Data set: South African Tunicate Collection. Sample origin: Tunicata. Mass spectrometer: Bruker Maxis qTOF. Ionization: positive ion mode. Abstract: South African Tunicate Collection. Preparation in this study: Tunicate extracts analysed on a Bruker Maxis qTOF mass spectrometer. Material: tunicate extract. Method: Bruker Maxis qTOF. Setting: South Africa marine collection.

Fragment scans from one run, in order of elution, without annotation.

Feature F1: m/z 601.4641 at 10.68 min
601.4664 100
322.1641 14
598.5260 11
421.3887 11
291.2070 9
224.1588 8
322.2166 8
358.7165 8
382.3257 8
213.1074 7

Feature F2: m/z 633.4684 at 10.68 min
633.4679 100
184.0714 15
631.4962 15
631.4440 14
630.5818 8
631.3810 8
123.1153 8
631.5545 8
630.4098 7
137.1328 7

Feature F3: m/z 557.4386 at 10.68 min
557.4395 100
554.5458 12
555.3830 11
554.5082 10
399.3171 9
555.5457 9
107.0831 8
400.2943 7
382.3413 7
555.5160 7

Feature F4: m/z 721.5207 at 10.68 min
721.5212 100
184.0741 26
685.4349 17
663.4813 9
708.5335 8
173.0916 8
326.2825 7
719.6218 7
105.0704 7
179.1859 7

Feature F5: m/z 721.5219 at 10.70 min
721.5226 100
184.0747 19
685.4332 7
495.2815 7
719.4710 5
245.2516 5
719.5769 4
274.2527 4
708.5469 4
245.2266 4

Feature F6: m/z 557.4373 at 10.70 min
557.4370 100
399.3105 11
555.5546 9
270.2791 9
555.4196 8
554.4905 7
379.2792 6
265.1943 6
246.1150 6
311.2968 6

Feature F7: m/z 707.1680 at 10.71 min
707.1684 100
184.0734 27
447.1231 10
445.1250 9
371.1093 8
373.0980 8
356.0700 7
361.0305 7
431.0831 7
115.0751 7

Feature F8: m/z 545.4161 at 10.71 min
545.4192 100
484.4092 12
467.8016 10
123.1183 8
543.3872 8
436.8788 8
327.2987 8
543.4607 7
95.0839 7
543.5562 7

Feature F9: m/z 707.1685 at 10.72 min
707.1699 100
184.0736 25
704.5229 17
705.5384 15
373.1030 14
355.0690 11
358.0722 10
705.6219 9
123.1195 8
223.0614 7

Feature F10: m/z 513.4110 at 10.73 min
513.4124 100
334.2745 5
335.2726 5
184.0762 4
511.3666 4
269.2708 4
288.2723 3

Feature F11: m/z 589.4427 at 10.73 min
589.4445 100
213.0751 12
156.0738 7
587.5384 7
479.2619 7
168.0731 6
195.0673 6
399.2836 5
337.1566 5
587.4154 5

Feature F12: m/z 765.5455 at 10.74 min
765.5454 100
184.0730 38
763.6446 9
762.6328 8
761.5809 8
168.0766 7
763.6030 6
500.4023 6
762.5323 6
236.1470 6

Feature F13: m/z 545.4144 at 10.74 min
545.4207 100
419.2818 14
543.4741 10
543.5553 8
142.0623 7
498.1526 7
137.1312 5
370.3340 5
371.4088 4
543.4310 4

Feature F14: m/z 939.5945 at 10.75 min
939.5952 100
472.2397 3
415.1758 3
936.6364 3
416.1745 3
935.6450 3
219.1734 2
527.2997 2
732.4124 2
749.4415 2

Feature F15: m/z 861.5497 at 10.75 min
527.2991 100
415.1768 81
471.2388 63
749.4265 60
693.3610 48
472.2403 31
528.3068 31
637.2958 30
750.4271 29
163.1109 29

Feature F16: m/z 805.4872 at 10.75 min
184.0747 100
471.2371 88
527.2974 59
415.1742 54
163.1135 38
693.3661 20
619.2872 19
472.2459 18
528.3051 17
185.0763 16

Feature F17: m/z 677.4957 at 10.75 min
677.4945 100
675.4688 5
674.4562 5
485.4507 3
674.5383 3
673.6003 3
392.2846 3
303.1368 3
675.6331 2
391.2763 2

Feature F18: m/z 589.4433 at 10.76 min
589.4420 100
213.0755 7
195.0635 5
109.1039 4
463.3036 4
111.0431 4
156.0764 4
149.0620 4
167.0733 4
533.3759 4

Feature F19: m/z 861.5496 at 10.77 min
527.2991 100
471.2375 70
415.1777 65
693.3644 54
749.4240 45
528.3023 44
731.4140 39
637.2993 30
472.2426 27
750.4299 26

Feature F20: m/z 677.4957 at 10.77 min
677.4963 100
675.4704 5
674.4599 4
156.0741 3
186.0880 3
184.0700 3
674.5953 3
674.5253 2
551.3461 2
675.5939 2

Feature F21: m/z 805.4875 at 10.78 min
184.0743 100
415.1749 18
527.2969 17
471.2362 14
693.3722 10
637.2985 10
694.3640 9
163.1106 8
413.2750 7
168.0790 7

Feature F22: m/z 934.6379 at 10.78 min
415.1754 100
471.2459 98
934.6364 94
527.3022 81
583.3582 67
528.3060 60
750.4382 56
620.2950 56
563.2313 47
581.2462 44

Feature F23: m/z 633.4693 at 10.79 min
633.4694 100
630.5783 3
631.5160 3
155.0688 3
171.0630 2
200.1010 2
530.8127 2
630.6182 2
147.1273 1
267.0985 1

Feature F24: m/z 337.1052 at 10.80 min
337.1053 100
335.1817 6
293.1725 6
149.1339 5
284.3025 5
321.3186 5
335.2961 4
335.1513 4
123.1185 4
303.3157 4

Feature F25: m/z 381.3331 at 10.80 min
381.3344 100
365.3184 18
239.1770 8
169.1034 7
213.1640 7
159.1192 7
182.1126 6
366.3188 5
155.0829 5
185.1255 5

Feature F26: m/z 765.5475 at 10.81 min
765.5486 100
184.0749 41
763.6284 21
124.9994 12
430.2897 11
761.5911 11
324.1612 11
168.0770 11
314.2480 9
179.1803 8

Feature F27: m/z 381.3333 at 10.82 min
381.3344 100
365.3251 26
159.1192 17
197.1278 9
157.0990 9
183.1149 9
115.0556 9
366.3237 8
95.0887 8
233.2001 8

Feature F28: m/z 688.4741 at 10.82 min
251.0918 100
688.4746 92
269.1017 67
631.4183 38
233.0804 30
223.0961 30
205.0874 29
686.4516 25
519.2928 24
685.4336 22

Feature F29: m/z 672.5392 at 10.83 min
672.5466 100
325.1662 49
250.1425 35
529.3683 28
294.1359 26
610.4526 26
142.0598 24
165.0949 23
186.0856 23
251.0930 22

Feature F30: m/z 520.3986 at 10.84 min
520.3998 100
250.1449 43
149.0951 26
191.1068 23
208.1328 19
163.1125 14
278.1449 13
150.0990 12
232.1329 12
517.3740 11

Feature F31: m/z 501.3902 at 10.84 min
501.3899 100
171.1160 9
341.6824 7
123.1216 7
224.1986 7
426.7814 7
487.3695 7
499.2106 6
137.1312 6
498.4970 6

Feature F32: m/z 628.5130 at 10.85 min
628.5182 100
485.3460 78
626.4048 70
625.5577 68
626.5875 65
337.0979 61
625.4293 55
422.3352 54
357.2480 50
625.5023 47

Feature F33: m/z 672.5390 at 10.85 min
672.5398 100
133.0858 83
128.0648 80
655.5011 77
670.5566 69
247.2076 68
669.6302 58
159.0795 57
237.1084 55
495.3957 54

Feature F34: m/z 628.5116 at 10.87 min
628.5101 100
485.3490 77
612.5057 58
611.4890 53
626.6489 49
359.2043 48
507.3233 45
432.2281 42
625.6235 42
191.1868 39

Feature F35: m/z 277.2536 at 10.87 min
277.2529 100
149.0254 13
275.2320 10
238.0490 10
136.0871 9
169.9670 9
258.1613 9
123.0863 7
256.0693 7
262.2516 7

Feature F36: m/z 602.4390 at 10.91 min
225.0765 100
602.4368 35
161.0604 34
545.3831 34
433.2568 28
207.0657 26
179.0705 26
493.2759 17
189.0561 15
490.3144 14

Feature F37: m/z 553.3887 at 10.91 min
553.3887 100
550.6187 9
551.6288 8
551.4114 8
550.3523 7
545.4561 6
551.2941 6
123.1174 5
551.5171 5
550.8807 5

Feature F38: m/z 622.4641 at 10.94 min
622.4640 100
179.1886 15
109.1013 11
115.0879 11
620.4473 11
620.4066 10
602.4472 9
517.8666 9
527.8668 9
618.9555 9

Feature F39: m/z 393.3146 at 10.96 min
393.3161 100
149.0234 21
253.1691 11
391.2814 10
268.1760 9
378.3003 8
159.1241 8
161.0982 7
152.0311 7
364.1614 7

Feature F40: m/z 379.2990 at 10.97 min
379.3004 100
268.1823 28
199.1088 18
253.1582 15
185.1205 14
211.1478 14
181.1054 12
269.1870 10
133.0727 10
209.1279 9

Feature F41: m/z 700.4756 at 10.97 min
700.4750 100
320.1509 20
640.4540 19
528.3278 17
256.1326 16
641.4613 11
274.1445 10
329.1690 7
589.3490 7
698.4764 7

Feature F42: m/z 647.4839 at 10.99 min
647.4868 100
337.1066 29
644.5213 9
471.4691 8
293.2933 8
645.4942 8
645.3842 7
466.3886 7
472.6804 7
149.1366 7

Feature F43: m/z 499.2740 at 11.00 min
499.2743 100
181.0500 20
109.0648 14
497.3551 14
153.0552 10
199.0621 9
491.9408 9
456.3164 8
255.1208 7
335.1784 7

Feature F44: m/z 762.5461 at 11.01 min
762.5468 100
759.5765 68
760.5788 52
184.0756 27
648.4524 16
647.4446 11
758.6303 7
535.3222 6
649.4500 6
185.0785 6

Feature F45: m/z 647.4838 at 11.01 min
647.4833 100
337.1055 19
645.4891 13
645.5402 12
171.0675 11
507.3259 9
645.3978 9
645.4214 8
645.5814 8
639.5186 8

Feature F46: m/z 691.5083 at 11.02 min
691.5145 100
689.5988 16
506.3397 13
689.5020 12
689.5773 11
168.0793 11
688.4843 11
184.0728 10
688.4406 9
320.1479 9

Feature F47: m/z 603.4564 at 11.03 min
603.4589 100
600.4266 26
601.4322 16
519.3629 11
601.9397 9
488.2927 9
490.3141 8
600.5242 8
494.2789 8
197.1676 7

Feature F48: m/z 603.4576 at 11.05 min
603.4600 100
601.4564 11
177.0870 9
601.5147 6
179.2018 6
409.2703 6
519.3621 6
488.3063 5
427.4015 5
434.2564 5

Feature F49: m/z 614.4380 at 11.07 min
614.4393 100
502.3127 60
503.3173 20
390.1896 17
391.1927 11
372.1782 7
504.3170 5
446.2540 3
612.5917 3
428.2387 3

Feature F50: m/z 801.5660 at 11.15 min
801.5719 100
184.0754 25
799.5176 16
798.6193 12
745.4851 12
798.5699 11
166.1322 9
253.1660 9
310.7045 9
799.5634 9

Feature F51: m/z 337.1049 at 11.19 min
337.1063 100
335.3335 38
335.1820 6
335.2250 4
293.2026 3
136.1175 3
317.2821 3
256.2912 2

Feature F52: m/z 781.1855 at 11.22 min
781.1880 100
184.0716 36
337.1059 26
168.0805 20
372.1064 15
227.2048 15
285.0118 13
779.5604 12
777.5598 12
373.0985 11

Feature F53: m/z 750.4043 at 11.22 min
709.3790 100
711.3809 52
710.3845 39
712.3797 16
586.5405 12
693.3522 11
184.0718 10
713.3846 9
695.3538 7
748.5179 6

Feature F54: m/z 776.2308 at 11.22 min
355.0715 100
371.1011 77
445.1174 70
776.2354 67
299.0620 50
356.0724 46
372.1039 40
223.0646 37
297.0827 36
281.0520 35

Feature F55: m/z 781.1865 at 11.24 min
781.1861 100
337.1045 23
184.0713 17
372.1068 13
355.0690 9
357.0659 8
778.6494 8
447.1263 8
779.6423 7
777.2335 7

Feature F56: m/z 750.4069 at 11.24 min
709.3789 100
711.3805 56
710.3832 47
712.3792 24
693.3413 7
713.3881 6

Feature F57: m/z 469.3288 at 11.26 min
469.3274 100
121.1000 7
467.3549 6
105.0704 6
390.8544 6
225.1562 6
117.0689 6
467.1125 5
163.1429 4
467.4053 4

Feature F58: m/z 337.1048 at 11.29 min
337.1043 100
321.3144 12
335.3305 11
335.2964 6
139.0798 6
335.1860 5

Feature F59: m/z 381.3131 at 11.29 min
381.3151 100
214.1343 16
173.0999 11
171.1207 9
185.1300 8
183.1219 8
155.0838 7
170.1080 7
253.1552 7
268.1791 7

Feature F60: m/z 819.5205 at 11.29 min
819.5214 100
816.5645 35
817.5676 25
184.0724 23
323.1137 22
759.4999 18
644.4170 15
815.5494 14
707.3977 13
277.1077 11

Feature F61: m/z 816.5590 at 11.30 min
816.5623 100
323.1133 47
305.0988 37
287.0926 28
814.5619 27
813.5620 18
261.1133 16
759.4980 16
334.1647 15
281.0964 15

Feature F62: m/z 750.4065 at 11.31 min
709.3831 100
711.3828 43
710.3855 39
712.3848 17

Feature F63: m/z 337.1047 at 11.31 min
337.1046 100
178.1625 7
335.2249 6
335.1929 6
256.2737 6
95.0858 4
217.1212 4
335.2958 4
335.3227 3
335.1563 3

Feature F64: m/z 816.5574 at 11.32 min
816.5575 100
323.1156 56
813.5673 36
759.4976 32
305.1010 25
362.1562 21
760.5051 21
184.0753 21
306.1040 19
293.1727 18

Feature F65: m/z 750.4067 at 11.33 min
709.3823 100
711.3814 46
710.3848 40
712.3825 16
693.3492 4

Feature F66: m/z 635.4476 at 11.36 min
635.4489 100
633.4323 50
523.3220 9
524.3300 9
521.3074 8
522.3110 6
465.2454 6
411.1995 6
497.4731 5
507.3424 5

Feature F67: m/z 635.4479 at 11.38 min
635.4492 100
633.4417 67
521.3069 21
523.3215 16
411.2029 12
409.1849 10
207.1024 10
290.2603 9
293.2897 9
524.3221 8

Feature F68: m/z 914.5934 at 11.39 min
914.5963 100
354.1777 14
378.1922 14
474.2649 13
797.5501 11
854.5611 10
735.4916 9
911.6401 9
833.6769 9
710.3972 8

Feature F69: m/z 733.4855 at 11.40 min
733.4847 100
279.0864 19
673.4647 17
621.3664 10
261.0746 9
561.3388 8
207.1041 8
731.5247 6
235.0981 6
297.0955 6

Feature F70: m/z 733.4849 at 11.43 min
733.4846 100
279.0867 23
673.4592 17
561.3419 11
730.5265 10
233.0813 8
731.5223 7
674.4655 7
621.3546 7
297.0975 5

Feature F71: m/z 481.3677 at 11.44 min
481.3667 100
263.1974 11
450.4306 7

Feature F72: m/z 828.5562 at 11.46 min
828.5542 100
334.1660 39
770.5506 38
374.1559 18
768.5259 17
553.3885 15
390.2139 14
249.1116 14
356.1539 14
306.1587 13

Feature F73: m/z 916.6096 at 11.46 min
916.6136 100
914.6023 48
856.5889 18
360.1812 15
796.5746 12
854.5577 12
913.6342 12
361.1786 10
219.1296 10
744.4683 9

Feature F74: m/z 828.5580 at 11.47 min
828.5576 100
334.1657 19
553.3907 16
374.1603 15
770.5533 15
768.5490 13
295.1173 12
656.4136 10
332.1532 9
316.1524 9

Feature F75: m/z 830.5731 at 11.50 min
830.5756 100
828.5567 71
334.1657 27
770.5551 25
295.1176 23
658.4248 16
277.1080 14
335.1673 13
374.1620 12
771.5558 12

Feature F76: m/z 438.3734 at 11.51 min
294.2226 100
295.2259 30
292.2095 15
296.2338 11
406.3507 10
436.2777 8
295.2669 7
417.0689 6
169.0910 5
222.1330 5

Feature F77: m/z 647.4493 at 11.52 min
647.4517 100
535.3242 25
423.1995 8
536.3275 6
591.3852 4
537.3307 4
286.1441 3
211.0573 2
405.1903 2
461.2489 2

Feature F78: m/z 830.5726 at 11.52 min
830.5732 100
828.5600 59
334.1641 20
770.5483 19
306.1700 19
295.1179 18
771.5591 16
658.4195 13
330.1644 12
598.4166 10

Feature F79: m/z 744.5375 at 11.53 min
709.3790 100
744.5371 33
742.5238 26
262.1456 8
632.4080 8
520.2925 6
693.3486 6
633.4113 5
630.3931 4
686.4460 4

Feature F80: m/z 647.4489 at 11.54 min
647.4512 100
535.3257 21
423.1991 8
536.3268 7
537.3394 4
479.2657 3
424.2031 2
213.0782 2
591.3901 2
425.2158 2

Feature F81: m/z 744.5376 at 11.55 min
709.3801 100
744.5378 62
742.5206 49
251.0919 26
630.3955 18
205.0850 17
687.4791 12
575.3614 12
632.4138 11
223.0979 11

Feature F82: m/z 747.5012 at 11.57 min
747.5037 100
709.3812 88
251.0928 74
710.3848 38
711.3829 29
205.0878 14
269.1038 14
575.3546 13
687.4791 11
635.3773 9

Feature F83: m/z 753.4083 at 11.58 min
709.3825 100
711.3818 99
710.3844 69
712.3860 47
749.5162 14
713.3848 11
299.0696 5
693.3492 5
694.3472 5
252.0968 5

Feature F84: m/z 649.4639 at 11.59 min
649.4632 100
647.4496 35
213.0772 26
535.3276 11
589.4430 11
167.0723 10
537.3382 9
423.2018 8
477.3214 7
149.0610 7

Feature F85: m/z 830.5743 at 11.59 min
830.5759 100
277.1082 35
828.5563 22
295.1182 20
334.1675 19
375.2387 15
770.5522 13
309.2271 13
658.4396 12
827.6234 11

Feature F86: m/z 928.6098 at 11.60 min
928.6129 100
373.1811 20
925.6484 19
868.5912 18
390.1922 15
326.1779 15
869.6111 13
372.1858 12
408.2129 11
391.1928 10

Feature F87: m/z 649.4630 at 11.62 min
647.4526 100
649.4631 90
213.0775 24
535.3264 24
423.2002 19
477.3217 18
536.3344 15
537.3341 12
211.0609 11
647.5187 10

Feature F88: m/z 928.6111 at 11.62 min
928.6157 100
390.1927 29
808.5892 19
344.1849 17
345.1827 13
372.1760 13
925.6468 12
869.6081 11
756.4704 10
354.1754 9

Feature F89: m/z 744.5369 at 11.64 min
251.0932 100
744.5400 63
269.1033 62
687.4828 32
233.0822 31
575.3573 23
205.0876 21
308.1530 18
684.5189 16
742.5256 16

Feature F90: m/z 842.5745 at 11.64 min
842.5772 100
346.1664 31
318.1730 22
782.5606 15
364.1680 14
784.5785 11
839.6140 10
610.4097 10
328.1570 10
787.5220 10

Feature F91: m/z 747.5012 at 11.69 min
747.5039 100
251.0933 62
744.5417 53
745.5426 34
709.3815 31
710.3818 19
205.0870 15
252.0938 15
711.3827 11
269.1031 11

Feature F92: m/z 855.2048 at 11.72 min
855.2082 100
373.1023 23
852.2530 22
299.0688 16
371.1013 16
447.1219 14
372.1041 14
355.0714 14
217.1030 13
357.0715 13

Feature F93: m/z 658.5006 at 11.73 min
225.0777 100
658.5015 46
489.3200 43
549.3409 42
207.0658 35
601.4451 31
377.1945 19
179.0716 19
161.0598 17
656.4860 16

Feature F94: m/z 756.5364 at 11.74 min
756.5387 100
320.1512 31
696.5156 18
584.3950 13
644.4061 12
256.1361 10
711.3760 10
246.1465 10
207.0717 8
302.1368 8

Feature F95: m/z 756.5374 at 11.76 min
756.5408 100
320.1509 24
696.5228 16
584.3937 12
697.5223 11
644.4171 9
302.1420 8
274.1425 7
472.2694 6
256.1360 6

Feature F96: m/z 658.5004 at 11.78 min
658.5023 100
225.0776 96
546.3769 38
489.3212 33
601.4433 28
207.0668 20
549.3412 20
179.0721 19
161.0598 16
377.1960 16

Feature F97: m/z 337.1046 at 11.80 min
337.1052 100
271.0691 7
335.1778 6
335.2525 5

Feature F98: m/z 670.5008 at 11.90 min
670.5000 100
446.2563 22
558.3771 17
447.2543 13
334.1260 5
668.6506 4
559.3870 4
425.2632 4
428.2293 4
497.3783 4

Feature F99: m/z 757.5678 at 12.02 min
757.5674 100
223.0642 22
645.4455 18
646.4450 18
515.3752 15
533.3145 14
371.1023 13
299.0631 12
355.0663 12
300.0721 12

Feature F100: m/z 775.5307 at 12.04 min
775.5306 100
663.4081 24
285.1001 7
359.2247 7
267.0866 6
771.5610 6
772.6923 6
719.4739 6
717.5361 5
551.2836 5

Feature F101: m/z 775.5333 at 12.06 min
775.5369 100
663.4084 28
267.0877 16
773.5729 13
664.4089 12
285.0926 12
175.0753 11
670.5038 10
665.4080 10
597.5658 10

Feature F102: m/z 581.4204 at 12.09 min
581.4200 100
313.1792 11
579.4566 9
161.1384 9
180.1046 6
578.5385 6
341.2084 5

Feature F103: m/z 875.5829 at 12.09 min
875.5855 100
872.6240 38
873.6277 29
323.1173 25
259.1053 15
305.1018 14
324.1193 12
815.5667 11
812.6031 11
272.1572 9

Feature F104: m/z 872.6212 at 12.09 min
872.6245 100
323.1137 56
870.6091 38
305.1048 37
763.4543 37
813.5959 24
815.5606 24
277.1041 16
761.5222 16
812.5811 14

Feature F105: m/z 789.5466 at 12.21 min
789.5475 100
678.4507 14
677.4269 13
786.5867 12
674.4617 10
729.5358 8
787.5840 8
341.2865 8
562.3294 8
272.1868 8

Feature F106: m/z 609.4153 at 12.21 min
609.4167 100
607.5860 14
606.4305 6
607.5295 6
244.0974 5
160.0723 5
324.2850 3

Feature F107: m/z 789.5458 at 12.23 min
789.5468 100
677.4238 12
786.5822 12
787.5867 9
184.0719 8
729.5182 7
507.2828 4
730.5110 4
273.1655 4
168.0991 4

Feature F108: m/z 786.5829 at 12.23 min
786.5826 100
279.0858 65
565.3091 65
676.4755 57
674.4745 53
678.4327 42
677.4268 40
672.4481 38
729.5223 37
675.4542 36

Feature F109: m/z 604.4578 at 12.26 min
143.0179 100
428.4173 84
329.2080 77
237.1858 71
493.2758 71
441.2087 68
588.4565 58
553.4850 46
602.3853 46

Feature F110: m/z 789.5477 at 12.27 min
789.5463 100
279.0861 35
729.5228 15
677.4221 12
297.0960 9
786.5858 8
617.3998 8
207.1006 7
353.1553 7
618.4057 7

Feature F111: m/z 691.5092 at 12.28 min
691.5082 100
689.4951 48
579.3859 26
577.3566 14
465.2499 11
578.3864 9
335.1294 8
689.6274 8
355.1341 8
319.6819 7

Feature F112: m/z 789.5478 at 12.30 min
789.5486 100
729.5263 22
279.0881 22
617.4017 10
677.4241 9
787.5869 9
730.5322 8
786.5845 8
297.0977 7
235.0974 6

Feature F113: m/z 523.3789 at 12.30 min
523.3795 100
342.2606 5
454.7238 4
137.1354 4
227.2048 3

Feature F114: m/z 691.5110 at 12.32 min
691.5126 100
689.4958 36
579.3862 21
580.3922 13
577.3713 10
466.2455 8
467.2594 8
241.0775 6
578.3785 6
449.2343 5

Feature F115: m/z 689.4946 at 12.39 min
689.5045 100
577.3788 31
465.2477 23
578.3800 21
579.3865 15
466.2456 14
467.2576 13
687.4525 10
687.4938 10
449.2621 9

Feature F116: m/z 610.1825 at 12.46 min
355.0715 100
610.1865 92
285.0112 56
356.0723 49
221.0868 39
239.0940 38
281.0495 34
149.0451 32
418.9937 30
267.0003 30

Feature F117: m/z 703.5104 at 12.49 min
703.5120 100
591.3895 19
592.3972 13
479.2618 8
480.2647 6
593.3861 4
461.2450 3
701.5441 3
701.5894 3
595.1578 3

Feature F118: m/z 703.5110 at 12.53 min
703.5120 100
591.3881 22
592.3889 10
479.2635 7
461.2514 3
480.2667 3
593.3948 2
481.2573 1
701.5314 1
349.1305 1
